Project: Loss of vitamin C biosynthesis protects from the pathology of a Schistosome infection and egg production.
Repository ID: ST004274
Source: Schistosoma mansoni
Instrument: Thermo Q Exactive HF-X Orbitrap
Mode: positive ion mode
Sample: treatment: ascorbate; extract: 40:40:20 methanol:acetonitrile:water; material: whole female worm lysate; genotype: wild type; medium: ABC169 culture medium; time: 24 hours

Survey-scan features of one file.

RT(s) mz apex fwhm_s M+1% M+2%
110 187.126 2.0e5 20 - -
110 117.074 1.7e5 17 - -
110 136.039 1.0e5 8 - -
111 821.527 2.4e5 27 - -
111 199.180 1.9e5 45 - -
111 463.145 1.5e5 16 - -
112 166.090 5.5e5 24 - -
112 97.039 1.7e5 26 - -
114 84.064 2.5e5 15 - -
114 446.119 1.5e5 23 - -
114 111.091 1.4e5 27 - -
114 139.075 1.2e5 10 - -
115 120.090 8.1e5 18 - -
115 219.133 6.8e5 18 - -
115 860.613 6.3e5 26 63 -
115 254.174 4.0e5 15 - -
115 116.107 3.5e5 20 - -
115 108.080 3.3e5 18 - -
115 208.116 3.1e5 25 - -
115 769.591 1.9e5 19 - -
115 283.175 1.9e5 11 - -
115 115.086 1.8e5 16 - -
115 129.102 1.8e5 20 - -
116 104.070 1.8e6 14 - -
116 804.549 9.1e5 22 58 -
116 178.122 8.9e5 30 - -
116 785.585 8.6e5 26 - -
116 257.147 6.5e5 8 - -
116 189.123 6.1e5 15 - -
116 74.097 4.2e5 17 - -
116 200.237 3.2e5 22 - -
116 152.948 3.1e5 22 - -
116 146.117 2.7e5 25 - -
116 828.549 2.7e5 19 - -
116 105.954 2.5e5 6 - -
116 551.387 2.3e5 5 - -
116 783.634 2.2e5 14 - -
116 104.992 1.5e5 16 - -
117 118.110 2.1e6 5 - -
117 830.566 7.2e5 14 66 -
117 112.087 5.4e5 23 - -
117 813.615 4.3e5 15 - -
117 185.128 3.1e5 17 - -
117 772.583 2.7e5 35 - -
117 766.571 1.9e5 9 - -
117 217.104 1.9e5 19 - -
117 269.160 1.7e5 7 - -
117 755.604 1.4e5 12 - -
118 118.078 7.0e5 12 - -
118 768.552 6.8e5 18 50 -
118 94.065 4.7e5 14 - -
118 128.104 4.5e5 7 - -
118 237.123 3.3e5 14 - -
118 166.127 3.0e5 9 - -
118 540.424 2.8e5 43 - -
118 224.110 2.8e5 10 - -
118 205.118 2.8e5 31 - -
118 508.374 2.4e5 10 - -
118 154.946 2.4e5 10 - -
118 155.154 2.4e5 31 - -
118 899.646 2.2e5 6 - -
118 795.571 2.1e5 27 - -
118 186.148 1.9e5 18 - -
118 165.078 1.7e5 30 - -
118 230.254 1.3e5 11 - -
119 859.602 4.6e5 11 - -
119 856.582 4.2e5 16 - -
119 300.469 3.0e5 28 - -
119 766.536 2.8e5 22 - -
119 854.567 2.8e5 22 - -
119 482.323 2.6e5 17 - -
119 401.158 2.1e5 12 - -
119 322.847 2.1e5 19 - -
119 124.052 1.9e5 10 - -
120 780.552 1.6e6 20 - -
120 243.182 6.4e5 18 - -
120 214.090 5.3e5 24 - -
120 706.536 4.9e5 17 37 -
120 239.148 4.5e5 11 - -
120 142.122 2.5e5 20 - -
120 774.599 2.5e5 17 - -
120 77.822 2.1e5 32 - -
120 844.522 1.6e5 25 - -
122 105.042 1.2e6 15 - -
122 747.606 3.5e5 12 - -
122 329.173 3.4e5 17 - -
122 756.551 3.2e5 48 - -
122 128.111 2.9e5 14 - -
122 552.401 2.1e5 10 - -
122 128.115 1.9e5 17 - -
122 100.112 1.9e5 16 - -
122 424.320 1.9e5 12 - -
123 784.578 2.4e6 32 - -
123 788.614 1.4e6 49 - -
123 289.292 5.9e5 28 - -
123 233.149 5.6e5 20 - -
124 223.107 9.1e5 23 - -
124 118.079 8.4e5 14 - -
124 122.081 8.2e5 31 - -
124 781.555 6.7e5 26 - -
124 792.552 2.2e5 43 - -
124 163.122 2.1e5 17 - -
124 844.489 1.8e5 15 - -
124 170.117 1.8e5 10 - -
125 118.062 2.6e6 20 - -
125 118.111 1.7e6 12 - -
125 171.149 1.5e6 57 - -
125 195.122 8.6e5 16 - -
125 733.555 7.4e5 33 - -
125 166.091 4.6e5 12 - -
125 74.060 4.5e5 11 - -
125 768.588 4.3e5 16 - -
125 83.061 4.1e5 9 - -
125 122.096 4.0e5 6 - -
125 754.536 4.0e5 15 - -
125 745.592 3.7e5 23 - -
125 416.226 3.0e5 19 - -
125 136.075 2.7e5 12 - -
125 86.950 2.5e5 33 - -
125 388.253 2.1e5 18 - -
125 476.305 2.1e5 15 - -
125 183.091 1.8e5 11 - -
125 402.178 1.7e5 11 - -
125 167.083 1.5e5 11 - -
126 102.091 1.6e6 28 - -
126 184.169 1.6e6 24 - -
126 172.133 9.4e5 39 - -
126 762.589 9.4e5 26 - -
126 796.583 9.3e5 18 41 -
126 286.309 8.6e5 43 - -
126 253.118 6.2e5 37 - -
126 814.629 4.4e5 23 - -
126 772.619 4.2e5 30 44 -
126 746.568 4.1e5 19 - -
126 354.284 3.9e5 12 - -
126 747.571 3.8e5 10 - -
126 156.138 3.7e5 7 - -
126 794.603 3.6e5 20 - -
126 97.065 3.6e5 16 - -
126 166.046 3.5e5 32 - -
126 899.647 3.2e5 16 - -
126 864.644 3.2e5 24 - -
126 160.133 3.0e5 23 - -
126 287.313 3.0e5 5 - -
126 173.078 2.8e5 26 - -
126 166.097 2.1e5 20 - -
126 168.091 2.0e5 7 - -
126 141.110 1.8e5 7 - -
126 192.138 1.8e5 17 - -
126 77.844 1.7e5 15 - -
126 309.966 1.5e5 10 - -
126 93.057 1.5e5 27 - -
127 239.105 3.0e5 6 - -
127 118.425 1.9e5 26 - -
127 214.253 1.9e5 9 - -
127 256.175 1.5e5 11 - -
128 755.539 2.0e5 12 - -
131 79.990 2.4e6 6 - -
132 145.985 7.0e5 34 - -
132 117.102 2.7e5 8 - -
132 121.064 2.3e5 12 - -
132 260.159 1.8e5 5 - -
132 147.076 1.4e5 6 - -
132 444.221 1.3e5 10 - -
133 166.082 4.1e5 7 - -
133 120.092 2.4e5 26 - -
133 750.542 2.1e5 6 - -
133 102.055 2.0e5 20 - -
133 774.599 1.7e5 9 - -
133 217.104 1.6e5 7 - -
133 81.045 1.4e5 8 - -
134 174.148 4.6e5 23 - -
134 927.680 1.3e5 9 - -
134 540.426 1.3e5 5 - -
135 168.122 4.7e5 24 - -
135 103.955 3.0e5 34 - -
135 482.403 1.8e5 15 - -
135 288.253 1.3e5 11 - -
136 90.055 2.4e6 15 - -
136 151.096 5.9e5 30 - -
136 144.985 2.3e5 11 - -
136 144.950 2.3e5 43 - -
137 782.603 1.4e5 8 - -
137 81.988 1.4e5 14 - -
139 75.100 1.8e5 12 - -
140 223.032 2.9e5 14 - -
140 120.093 1.8e5 17 - -
140 76.039 1.7e5 25 - -
140 125.071 1.4e5 11 - -
141 132.101 2.7e6 5 - -
141 192.159 5.6e5 22 - -
141 118.099 3.8e5 8 - -
141 138.091 3.1e5 28 - -
141 322.847 3.1e5 17 - -
141 145.014 2.4e5 31 - -
141 755.539 1.9e5 7 - -
141 246.133 1.9e5 18 - -
141 798.538 1.8e5 17 - -
142 118.123 4.3e5 14 - -
142 144.101 4.0e5 24 - -
